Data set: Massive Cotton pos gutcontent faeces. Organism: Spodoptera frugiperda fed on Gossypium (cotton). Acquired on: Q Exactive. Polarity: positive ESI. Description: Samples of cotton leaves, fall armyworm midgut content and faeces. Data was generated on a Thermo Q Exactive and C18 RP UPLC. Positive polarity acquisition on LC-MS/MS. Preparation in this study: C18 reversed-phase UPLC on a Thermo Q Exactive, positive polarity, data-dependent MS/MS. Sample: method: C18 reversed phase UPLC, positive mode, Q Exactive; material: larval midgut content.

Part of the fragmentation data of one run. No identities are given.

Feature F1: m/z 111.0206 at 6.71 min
88.0048, 1.00 | 78.9995, 0.19 | 97.0100, 0.12 | 56.9655, 0.06 | 79.0183, 0.05

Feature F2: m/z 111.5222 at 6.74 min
88.0048, 1.00 | 89.0025, 0.68 | 78.9995, 0.14 | 79.9973, 0.12 | 97.0100, 0.11 | 98.0076, 0.09 | 56.9655, 0.06 | 60.0450, 0.06 | 79.0184, 0.05

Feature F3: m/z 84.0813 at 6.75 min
56.0502, 1.00 | 84.0813, 0.84 | 73.9653, 0.26

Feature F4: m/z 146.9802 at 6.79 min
119.0494, 1.00 | 91.0547, 0.26 | 123.9645, 0.12 | 124.0151, 0.10

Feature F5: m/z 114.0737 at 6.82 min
73.0474, 1.00 | 91.0579, 0.84 | 71.0298, 0.08 | 72.9377, 0.07

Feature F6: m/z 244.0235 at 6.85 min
179.9811, 1.00 | 197.9918, 0.68 | 148.9771, 0.26 | 128.9513, 0.22 | 202.9972, 0.19 | 100.0248, 0.14 | 82.0144, 0.14 | 130.9669, 0.13 | 146.9615, 0.12 | 161.9704, 0.09 | 133.9749, 0.09 | 221.0079, 0.06 | 84.9604, 0.06 | 196.0500, 0.06

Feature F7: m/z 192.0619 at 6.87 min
128.0196, 1.00 | 110.0091, 0.29 | 146.0300, 0.12 | 169.0345, 0.11 | 100.0249, 0.07 | 82.0144, 0.07 | 123.9647, 0.07 | 151.0354, 0.06

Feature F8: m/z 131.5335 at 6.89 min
88.0048, 1.00 | 122.0193, 0.33 | 88.0236, 0.15 | 79.0185, 0.15 | 97.0098, 0.14 | 99.0036, 0.11 | 115.9641, 0.10 | 78.9996, 0.10 | 91.0579, 0.06 | 111.0205, 0.05

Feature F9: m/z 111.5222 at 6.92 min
88.0048, 1.00 | 89.0025, 0.68 | 78.9996, 0.14 | 97.0100, 0.12 | 79.9973, 0.10 | 98.0077, 0.09 | 79.0185, 0.07 | 60.0449, 0.04 | 56.9654, 0.04

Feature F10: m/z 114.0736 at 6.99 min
73.0475, 1.00 | 91.0579, 0.93 | 71.0297, 0.07 | 70.0659, 0.06 | 72.9379, 0.05

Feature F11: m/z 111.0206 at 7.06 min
88.0048, 1.00 | 78.9996, 0.15 | 97.0101, 0.12 | 79.0186, 0.07 | 56.9655, 0.05

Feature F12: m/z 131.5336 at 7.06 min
88.0048, 1.00 | 122.0196, 0.25 | 97.0100, 0.14 | 99.0038, 0.13 | 115.9645, 0.12 | 78.9996, 0.11 | 79.0185, 0.10 | 91.0580, 0.05

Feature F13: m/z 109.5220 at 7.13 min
87.0046, 1.00 | 77.9994, 0.75

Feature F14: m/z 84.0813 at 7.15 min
84.0813, 1.00 | 56.0502, 0.85 | 58.9452, 0.20

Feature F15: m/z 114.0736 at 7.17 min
73.0475, 1.00 | 91.0579, 0.87 | 70.0658, 0.07 | 71.0297, 0.05

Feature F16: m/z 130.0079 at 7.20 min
97.0081, 1.00 | 78.9976, 0.34 | 120.0239, 0.33 | 130.0080, 0.12 | 102.0134, 0.07 | 125.0025, 0.06 | 126.9722, 0.04 | 85.0074, 0.04

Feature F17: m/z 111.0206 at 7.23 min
88.0048, 1.00 | 78.9995, 0.16 | 97.0100, 0.13 | 79.0185, 0.04 | 56.9654, 0.04

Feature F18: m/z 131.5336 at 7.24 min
88.0048, 1.00 | 122.0194, 0.27 | 115.9642, 0.12 | 78.9994, 0.12 | 97.0100, 0.09 | 99.0036, 0.09 | 79.0183, 0.07 | 91.0578, 0.04

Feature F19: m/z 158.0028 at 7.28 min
125.0028, 1.00 | 106.9923, 0.68 | 97.0080, 0.18 | 78.9976, 0.12 | 158.0030, 0.05 | 148.0184, 0.05 | 115.9643, 0.04 | 112.0759, 0.04

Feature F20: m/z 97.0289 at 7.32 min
97.0289, 1.00 | 69.0341, 0.14 | 69.0454, 0.08 | 55.0549, 0.06

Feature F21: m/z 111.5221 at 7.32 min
88.0048, 1.00 | 89.0025, 0.72 | 97.0101, 0.16 | 78.9995, 0.14 | 79.9974, 0.11 | 98.0077, 0.10 | 79.0184, 0.07 | 56.9655, 0.04

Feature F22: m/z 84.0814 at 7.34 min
84.0815, 1.00 | 56.0501, 0.60 | 58.9485, 0.19 | 79.9103, 0.19 | 78.9318, 0.18 | 67.0548, 0.17 | 59.8889, 0.17

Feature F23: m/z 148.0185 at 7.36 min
120.0528, 1.00 | 92.0581, 0.22 | 148.0184, 0.10 | 91.0547, 0.06 | 119.0492, 0.06

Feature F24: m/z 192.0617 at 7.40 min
128.0195, 1.00 | 110.0091, 0.36 | 169.0345, 0.14 | 146.0300, 0.10 | 151.0358, 0.09 | 100.0248, 0.09 | 123.9646, 0.08 | 82.0144, 0.07 | 86.9933, 0.05 | 68.9828, 0.05

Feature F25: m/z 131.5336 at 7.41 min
88.0048, 1.00 | 122.0195, 0.29 | 97.0100, 0.19 | 78.9996, 0.10 | 115.9643, 0.10 | 99.0038, 0.09 | 79.0185, 0.08 | 73.0475, 0.05 | 91.0578, 0.04

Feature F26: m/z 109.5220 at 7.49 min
87.0046, 1.00 | 77.9994, 0.83

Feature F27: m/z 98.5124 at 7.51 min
56.9655, 1.00 | 57.0455, 0.96 | 77.9993, 0.86 | 55.9287, 0.64 | 57.9084, 0.64

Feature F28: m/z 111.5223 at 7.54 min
88.0048, 1.00 | 89.0025, 0.65 | 97.0099, 0.18 | 78.9995, 0.18 | 79.9972, 0.15 | 98.0078, 0.04

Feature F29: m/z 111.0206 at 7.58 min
88.0048, 1.00 | 78.9996, 0.20 | 97.0100, 0.12 | 79.0185, 0.06

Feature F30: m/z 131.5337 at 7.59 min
88.0048, 1.00 | 122.0195, 0.25 | 78.9996, 0.15 | 97.0103, 0.14 | 115.9643, 0.09 | 99.0037, 0.08 | 79.0184, 0.07 | 111.0205, 0.06

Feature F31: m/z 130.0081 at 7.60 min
97.0081, 1.00 | 120.0239, 0.32 | 78.9977, 0.29 | 130.0083, 0.08 | 102.0134, 0.06

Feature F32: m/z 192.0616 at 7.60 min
128.0195, 1.00 | 110.0091, 0.28 | 146.0300, 0.11 | 100.0248, 0.09 | 169.0347, 0.09 | 105.0339, 0.08 | 123.9646, 0.07 | 151.0354, 0.07 | 82.0143, 0.05

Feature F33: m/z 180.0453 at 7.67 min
105.0340, 1.00 | 56.9655, 0.14 | 97.9919, 0.11

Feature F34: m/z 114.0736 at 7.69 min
73.0475, 1.00 | 91.0579, 0.67 | 71.0298, 0.05 | 114.0737, 0.04

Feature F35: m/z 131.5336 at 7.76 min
88.0049, 1.00 | 122.0195, 0.21 | 97.0102, 0.17 | 115.9644, 0.12 | 78.9996, 0.10 | 99.0036, 0.07 | 79.0184, 0.06 | 91.0580, 0.06 | 73.0474, 0.04

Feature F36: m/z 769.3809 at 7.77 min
373.1903, 1.00 | 274.1218, 0.92 | 118.0688, 0.80 | 559.2687, 0.61 | 213.1235, 0.59 | 70.0658, 0.28 | 246.1273, 0.23 | 163.0899, 0.19 | 531.2753, 0.14 | 227.1215, 0.09 | 515.2808, 0.08 | 175.9646, 0.08 | 159.0912, 0.07 | 504.8122, 0.07

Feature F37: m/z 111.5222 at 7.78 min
88.0048, 1.00 | 89.0025, 0.79 | 78.9996, 0.19 | 97.0100, 0.13 | 98.0078, 0.12 | 79.9972, 0.12 | 79.0184, 0.07 | 56.9656, 0.05

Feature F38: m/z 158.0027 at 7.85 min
125.0027, 1.00 | 106.9923, 0.78 | 97.0081, 0.20 | 78.9976, 0.13 | 158.0030, 0.06 | 115.9643, 0.06

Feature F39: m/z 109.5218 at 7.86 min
87.0046, 1.00 | 77.9994, 0.70

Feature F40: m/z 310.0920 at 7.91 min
177.0547, 1.00 | 286.9202, 0.36 | 145.0287, 0.18 | 218.2037, 0.07 | 263.9055, 0.05

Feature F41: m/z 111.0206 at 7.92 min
88.0048, 1.00 | 78.9996, 0.20 | 97.0100, 0.13 | 56.9655, 0.05 | 79.0185, 0.04

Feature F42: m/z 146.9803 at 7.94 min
123.9646, 1.00 | 119.0494, 1.00 | 124.0151, 0.75 | 91.0548, 0.30 | 64.9279, 0.14 | 142.0255, 0.06 | 146.9808, 0.06 | 84.9933, 0.05 | 79.9740, 0.05 | 57.9087, 0.05 | 92.8631, 0.05 | 122.0193, 0.04

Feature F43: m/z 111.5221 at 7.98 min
88.0048, 1.00 | 89.0025, 0.77 | 78.9996, 0.22 | 79.9973, 0.16 | 97.0101, 0.15 | 98.0077, 0.08 | 79.0184, 0.05 | 56.9656, 0.05

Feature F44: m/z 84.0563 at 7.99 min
84.0562, 1.00 | 56.0502, 0.20 | 60.0355, 0.05

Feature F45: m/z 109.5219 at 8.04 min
87.0046, 1.00 | 77.9994, 0.77

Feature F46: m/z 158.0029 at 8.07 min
125.0028, 1.00 | 106.9924, 0.79 | 97.0082, 0.16 | 78.9976, 0.12 | 115.9644, 0.06 | 158.0028, 0.05 | 116.9678, 0.05 | 148.0188, 0.04

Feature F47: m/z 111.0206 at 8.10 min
88.0048, 1.00 | 78.9996, 0.17 | 97.0100, 0.10

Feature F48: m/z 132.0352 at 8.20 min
88.0049, 1.00 | 89.0025, 0.73 | 122.0196, 0.39 | 97.0101, 0.19 | 99.0038, 0.17 | 115.9643, 0.14 | 78.9995, 0.13 | 79.9972, 0.11 | 91.0580, 0.08 | 73.0473, 0.08 | 79.0184, 0.08 | 98.0077, 0.08 | 104.0092, 0.07 | 100.0145, 0.06

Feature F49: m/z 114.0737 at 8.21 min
73.0475, 1.00 | 91.0579, 0.65 | 114.0736, 0.06 | 71.0298, 0.06

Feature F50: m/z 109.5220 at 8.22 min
87.0047, 1.00 | 77.9994, 0.74

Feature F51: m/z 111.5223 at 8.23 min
88.0048, 1.00 | 89.0026, 0.72 | 78.9996, 0.23 | 79.9973, 0.16 | 97.0101, 0.12 | 98.0078, 0.11 | 56.9655, 0.05

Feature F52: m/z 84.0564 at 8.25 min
84.0562, 1.00 | 56.0502, 0.26 | 75.9056, 0.04

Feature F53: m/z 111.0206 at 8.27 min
88.0048, 1.00 | 78.9996, 0.21 | 97.0100, 0.11 | 79.0185, 0.05

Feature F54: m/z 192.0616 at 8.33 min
128.0195, 1.00 | 110.0090, 0.30 | 146.0300, 0.13 | 151.0355, 0.08 | 82.0143, 0.08 | 100.0248, 0.07 | 169.0348, 0.07 | 123.9646, 0.06 | 86.9933, 0.05

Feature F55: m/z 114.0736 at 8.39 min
73.0474, 1.00 | 91.0579, 0.90 | 71.0297, 0.13 | 91.0011, 0.05 | 114.0738, 0.05

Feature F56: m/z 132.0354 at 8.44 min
88.0048, 1.00 | 89.0025, 0.81 | 122.0197, 0.36 | 78.9995, 0.19 | 97.0098, 0.17 | 115.9642, 0.16 | 79.9972, 0.15 | 98.0077, 0.11 | 99.0036, 0.11 | 117.9597, 0.06 | 80.9933, 0.06 | 73.0473, 0.05 | 91.0089, 0.05 | 111.0205, 0.05

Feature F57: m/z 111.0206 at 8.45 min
88.0048, 1.00 | 78.9996, 0.20 | 97.0101, 0.12

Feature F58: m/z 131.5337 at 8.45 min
88.0048, 1.00 | 97.0102, 0.15 | 122.0196, 0.13 | 115.9644, 0.09 | 78.9995, 0.07 | 99.0037, 0.06 | 111.0205, 0.06 | 79.0185, 0.05

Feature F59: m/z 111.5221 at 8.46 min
88.0048, 1.00 | 89.0025, 0.69 | 78.9996, 0.20 | 79.9974, 0.13 | 98.0078, 0.10 | 97.0100, 0.09 | 56.9654, 0.04

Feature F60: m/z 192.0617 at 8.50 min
128.0195, 1.00 | 110.0091, 0.32 | 146.0301, 0.13 | 151.0350, 0.09 | 123.9646, 0.07 | 100.0247, 0.06 | 169.0345, 0.06 | 82.0143, 0.06

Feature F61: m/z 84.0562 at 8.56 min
84.0562, 1.00 | 56.0502, 0.32 | 78.8759, 0.05

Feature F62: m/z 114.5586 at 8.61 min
71.0297, 1.00 | 91.0579, 0.80 | 73.0474, 0.73 | 62.0245, 0.36 | 92.0610, 0.07 | 74.0470, 0.07 | 82.9950, 0.06 | 74.0508, 0.06 | 92.0574, 0.06 | 69.0706, 0.05 | 81.9963, 0.05 | 91.0011, 0.04 | 58.8917, 0.04 | 92.0000, 0.04

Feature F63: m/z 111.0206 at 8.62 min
88.0048, 1.00 | 78.9996, 0.20 | 97.0100, 0.11

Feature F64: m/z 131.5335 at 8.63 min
88.0048, 1.00 | 97.0101, 0.16 | 122.0195, 0.13 | 115.9644, 0.11 | 78.9996, 0.09 | 79.0185, 0.08 | 111.0205, 0.05 | 99.0036, 0.05

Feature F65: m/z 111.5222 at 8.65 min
88.0048, 1.00 | 89.0025, 0.79 | 78.9996, 0.25 | 79.9973, 0.22 | 97.0101, 0.11 | 98.0076, 0.10 | 56.9653, 0.04

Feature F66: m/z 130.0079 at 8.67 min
97.0080, 1.00 | 120.0239, 0.34 | 78.9976, 0.34 | 85.0073, 0.09 | 130.0080, 0.09 | 126.9722, 0.08 | 102.0135, 0.06 | 70.0656, 0.04 | 87.0156, 0.04 | 103.9197, 0.04

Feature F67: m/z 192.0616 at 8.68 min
128.0195, 1.00 | 110.0091, 0.36 | 146.0298, 0.12 | 151.0354, 0.09 | 169.0349, 0.09 | 100.0249, 0.09 | 82.0144, 0.07 | 123.9646, 0.06

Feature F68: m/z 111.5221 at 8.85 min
88.0049, 1.00 | 89.0026, 0.72 | 78.9996, 0.26 | 79.9973, 0.20 | 97.0101, 0.13 | 98.0077, 0.08 | 56.9655, 0.04

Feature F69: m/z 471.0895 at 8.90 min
471.0899, 1.00 | 309.0366, 0.19 | 308.0293, 0.11 | 185.0423, 0.11 | 309.7852, 0.02 | 274.1550, 0.02 | 400.4898, 0.02 | 252.8166, 0.02 | 248.3117, 0.02 | 227.2315, 0.02 | 146.0802, 0.02 | 51.0601, 0.02

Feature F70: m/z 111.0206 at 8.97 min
88.0048, 1.00 | 78.9996, 0.34 | 97.0100, 0.07 | 79.0184, 0.07

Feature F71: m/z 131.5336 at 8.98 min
88.0048, 1.00 | 97.0101, 0.15 | 122.0196, 0.11 | 115.9644, 0.11 | 78.9996, 0.09 | 111.0206, 0.07 | 79.0185, 0.07

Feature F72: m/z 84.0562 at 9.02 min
84.0562, 1.00 | 56.0502, 0.35

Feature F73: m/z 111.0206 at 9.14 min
88.0048, 1.00 | 78.9995, 0.22 | 97.0100, 0.13

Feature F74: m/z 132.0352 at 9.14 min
88.0048, 1.00 | 89.0025, 0.61 | 122.0194, 0.23 | 78.9995, 0.13 | 115.9644, 0.12 | 97.0101, 0.12 | 98.0077, 0.11 | 79.9972, 0.11 | 99.0036, 0.07 | 79.0184, 0.06 | 111.0206, 0.06 | 117.9596, 0.05 | 116.9720, 0.04

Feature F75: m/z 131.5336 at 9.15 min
88.0048, 1.00 | 97.0100, 0.17 | 115.9642, 0.12 | 78.9996, 0.12 | 122.0195, 0.10 | 79.0186, 0.09 | 111.0206, 0.05

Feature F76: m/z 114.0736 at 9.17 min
71.0297, 1.00 | 91.0579, 0.43 | 73.0474, 0.42 | 91.0013, 0.40 | 62.0245, 0.40 | 72.9376, 0.22 | 81.9960, 0.16 | 79.0546, 0.09 | 100.0061, 0.05 | 97.0345, 0.05 | 86.0530, 0.05 | 80.0347, 0.05 | 91.8886, 0.05 | 94.0454, 0.05

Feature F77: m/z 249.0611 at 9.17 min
226.0454, 1.00 | 208.0347, 0.38 | 203.0293, 0.34 | 105.0338, 0.24 | 225.9151, 0.10 | 184.9691, 0.09 | 185.0193, 0.06 | 249.0612, 0.06 | 225.9498, 0.05 | 122.0195, 0.05 | 228.0916, 0.05 | 219.8827, 0.04

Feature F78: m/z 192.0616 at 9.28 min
128.0195, 1.00 | 110.0090, 0.33 | 146.0297, 0.14 | 151.0354, 0.11 | 100.0248, 0.10 | 82.0143, 0.08 | 169.0345, 0.08 | 123.9644, 0.07 | 86.9931, 0.04

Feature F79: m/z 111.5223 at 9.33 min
88.0048, 1.00 | 89.0025, 0.60 | 78.9996, 0.25 | 79.9972, 0.17 | 97.0099, 0.14 | 98.0077, 0.06

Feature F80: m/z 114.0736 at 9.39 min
71.0297, 1.00 | 91.0579, 0.35 | 91.0012, 0.32 | 62.0245, 0.28 | 73.0474, 0.28 | 81.9964, 0.17 | 72.9377, 0.16 | 100.0061, 0.08 | 79.0548, 0.05 | 90.9481, 0.05 | 94.0455, 0.05 | 54.9996, 0.04 | 75.0138, 0.04

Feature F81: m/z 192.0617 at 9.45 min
128.0194, 1.00 | 110.0090, 0.35 | 146.0298, 0.15 | 151.0353, 0.12 | 82.0144, 0.09 | 123.9646, 0.09 | 100.0248, 0.08 | 169.0347, 0.07 | 86.9931, 0.06

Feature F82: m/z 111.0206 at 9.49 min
88.0048, 1.00 | 78.9995, 0.29 | 97.0101, 0.13

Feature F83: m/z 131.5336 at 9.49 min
88.0048, 1.00 | 78.9996, 0.21 | 97.0100, 0.15 | 115.9644, 0.11 | 122.0195, 0.08 | 79.0185, 0.07

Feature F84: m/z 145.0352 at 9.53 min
122.0195, 1.00 | 121.9664, 0.44 | 104.0091, 0.09 | 145.0355, 0.07 | 103.9558, 0.06 | 62.9297, 0.05

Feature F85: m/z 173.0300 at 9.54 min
150.0142, 1.00 | 132.0037, 0.38 | 122.0195, 0.37 | 104.0091, 0.08 | 173.0300, 0.07

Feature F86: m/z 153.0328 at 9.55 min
89.0025, 1.00 | 112.0183, 0.30 | 130.0171, 0.19 | 98.0078, 0.18 | 100.0144, 0.16 | 79.9972, 0.15 | 88.0047, 0.13 | 117.9597, 0.10 | 101.0122, 0.10 | 111.9687, 0.09 | 135.9702, 0.07 | 140.9756, 0.06 | 102.0225, 0.06 | 91.0090, 0.06

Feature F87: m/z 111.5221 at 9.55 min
88.0048, 1.00 | 89.0025, 0.63 | 78.9996, 0.24 | 79.9972, 0.10 | 98.0077, 0.09 | 97.0099, 0.08 | 79.0183, 0.05

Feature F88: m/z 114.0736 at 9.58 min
71.0298, 1.00 | 91.0012, 0.40 | 91.0579, 0.36 | 73.0475, 0.33 | 62.0245, 0.32 | 72.9376, 0.15 | 81.9963, 0.15 | 90.9480, 0.07 | 100.0065, 0.07 | 97.0989, 0.05 | 70.0832, 0.04

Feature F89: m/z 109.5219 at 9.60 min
87.0046, 1.00 | 77.9993, 0.80 | 86.0070, 0.04

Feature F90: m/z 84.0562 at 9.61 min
84.0562, 1.00 | 56.0502, 0.43

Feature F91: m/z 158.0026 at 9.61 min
125.0027, 1.00 | 106.9924, 0.74 | 78.9977, 0.15 | 97.0079, 0.15 | 115.9643, 0.13 | 116.9676, 0.10 | 130.0081, 0.08 | 158.0029, 0.07 | 112.0758, 0.07 | 116.9625, 0.05 | 148.0185, 0.05
